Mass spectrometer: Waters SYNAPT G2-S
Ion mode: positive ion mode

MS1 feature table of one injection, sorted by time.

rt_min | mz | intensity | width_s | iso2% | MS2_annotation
6.99 | 511.250 | 1.1e4 | 17 | - |
6.99 | 340.248 | 9.2e3 | 21 | - |
6.99 | 261.110 | 7.1e3 | 17 | - |
7.07 | 431.242 | 6.4e4 | 22 | - |
7.07 | 255.211 | 6.0e4 | 17 | - |
7.07 | 489.245 | 2.5e4 | 25 | - |
7.07 | 414.300 | 2.4e4 | 22 | - |
7.07 | 409.148 | 2.1e4 | 24 | - |
7.07 | 273.221 | 1.9e4 | 29 | - |
7.07 | 449.252 | 5.3e3 | 29 | - |
7.07 | 341.250 | 4.3e3 | 17 | - |
7.13 | 405.152 | 1.5e6 | 21 | - |
7.13 | 161.133 | 9.4e4 | 12 | - | C12H17+
7.13 | 421.125 | 6.4e4 | 21 | - |
7.13 | 384.274 | 2.9e4 | 25 | - |
7.13 | 207.138 | 1.9e4 | 17 | - |
7.13 | 119.086 | 1.1e4 | 17 | - |
7.13 | 344.189 | 6.7e3 | 33 | - |
7.13 | 387.141 | 4.6e3 | 24 | - |
7.22 | 365.159 | 5.1e4 | 20 | - |
7.22 | 342.264 | 2.2e4 | 16 | - |
7.22 | 211.063 | 1.1e4 | 20 | - |
7.22 | 443.225 | 6.3e3 | 16 | - |
7.22 | 301.154 | 5.9e3 | 12 | - |
7.22 | 427.134 | 5.5e3 | 29 | - |
7.28 | 437.214 | 2.4e4 | 20 | - |
7.28 | 301.076 | 7.4e3 | 20 | - |
7.28 | 279.093 | 5.6e3 | 17 | - |
7.33 | 513.267 | 6.3e4 | 20 | - |
7.33 | 485.268 | 1.8e4 | 15 | - |
7.33 | 279.232 | 1.5e4 | 24 | - |
7.33 | 437.253 | 9.2e3 | 17 | - |
7.33 | 337.236 | 4.9e3 | 29 | - |
7.41 | 359.183 | 9.5e3 | 20 | - |
7.41 | 465.209 | 6.5e3 | 15 | - |
7.47 | 288.290 | 4.4e4 | 13 | - |
7.55 | 416.316 | 1.8e4 | 21 | - |
7.61 | 493.276 | 5.2e3 | 20 | - |
7.61 | 449.251 | 4.3e3 | 16 | - |
7.75 | 367.209 | 4.4e3 | 20 | - |
7.80 | 316.321 | 1.7e4 | 15 | - |
7.88 | 435.197 | 1.6e4 | 12 | - |
8.02 | 337.235 | 7.2e3 | 16 | - |
8.08 | 337.105 | 2.3e4 | 16 | - |
8.08 | 307.188 | 5.7e3 | 16 | - |
8.16 | 359.240 | 3.8e4 | 12 | - |
8.27 | 139.989 | 5.5e3 | 143 | - |
8.63 | 365.136 | 2.9e4 | 15 | - |
8.69 | 623.379 | 2.3e4 | 12 | - |
8.69 | 610.355 | 1.9e4 | 12 | - |
8.69 | 667.404 | 1.4e4 | 16 | - |
8.69 | 608.702 | 1.2e4 | 12 | - |
8.75 | 565.994 | 1.1e5 | 16 | - |
8.75 | 551.319 | 9.4e4 | 24 | - |
8.75 | 580.670 | 7.7e4 | 16 | - |
8.75 | 564.343 | 6.5e4 | 16 | - |
8.75 | 579.352 | 4.5e4 | 16 | - |
8.75 | 595.349 | 4.2e4 | 20 | - |
8.75 | 571.319 | 4.2e4 | 16 | - |
8.75 | 593.693 | 2.7e4 | 12 | - |
8.75 | 535.326 | 2.3e4 | 12 | - |
8.75 | 541.969 | 2.2e4 | 17 | - |
8.75 | 771.459 | 1.9e4 | 12 | - |
8.75 | 522.303 | 1.8e4 | 12 | - |
8.75 | 335.125 | 1.1e4 | 16 | - |
8.75 | 599.018 | 9.1e3 | 12 | - |
8.75 | 351.099 | 6.3e3 | 20 | - |
8.75 | 588.351 | 6.2e3 | 20 | - |
8.83 | 661.393 | 1.1e5 | 17 | - |
8.83 | 683.908 | 8.0e4 | 25 | - |
8.83 | 705.419 | 7.1e4 | 20 | - |
8.83 | 680.928 | 6.6e4 | 25 | - |
8.83 | 639.377 | 5.5e4 | 20 | - |
8.83 | 691.393 | 4.6e4 | 25 | - |
8.83 | 669.383 | 4.0e4 | 12 | - |
8.83 | 727.432 | 3.3e4 | 12 | - |
8.83 | 724.954 | 2.3e4 | 17 | - |
8.83 | 492.617 | 2.2e4 | 17 | - |
8.83 | 637.403 | 2.1e4 | 17 | - |
8.83 | 647.366 | 1.9e4 | 29 | - |
8.83 | 735.418 | 1.8e4 | 17 | - |
8.83 | 478.277 | 1.6e4 | 17 | - |
8.83 | 507.294 | 1.4e4 | 16 | - |
8.83 | 749.445 | 1.4e4 | 17 | - |
8.89 | 573.342 | 4.7e4 | 17 | - |
8.89 | 617.367 | 2.3e4 | 13 | - |
8.89 | 529.315 | 2.3e4 | 17 | - |
8.89 | 603.340 | 1.3e4 | 17 | 17 |
8.97 | 771.484 | 3.8e4 | 13 | - |
8.97 | 766.528 | 1.4e4 | 13 | - |
8.97 | 485.289 | 1.0e4 | 17 | - |
9.03 | 683.433 | 6.8e4 | 20 | - |
9.03 | 722.503 | 1.5e4 | 20 | - |
9.03 | 429.318 | 5.6e3 | 12 | - |
9.11 | 350.266 | 1.0e4 | 12 | - |
9.11 | 463.302 | 1.0e4 | 24 | - |
9.11 | 375.250 | 8.1e3 | 12 | - |
9.31 | 443.334 | 1.3e4 | 20 | - |
9.31 | 487.360 | 9.7e3 | 20 | - |
9.31 | 531.386 | 5.4e3 | 17 | - |
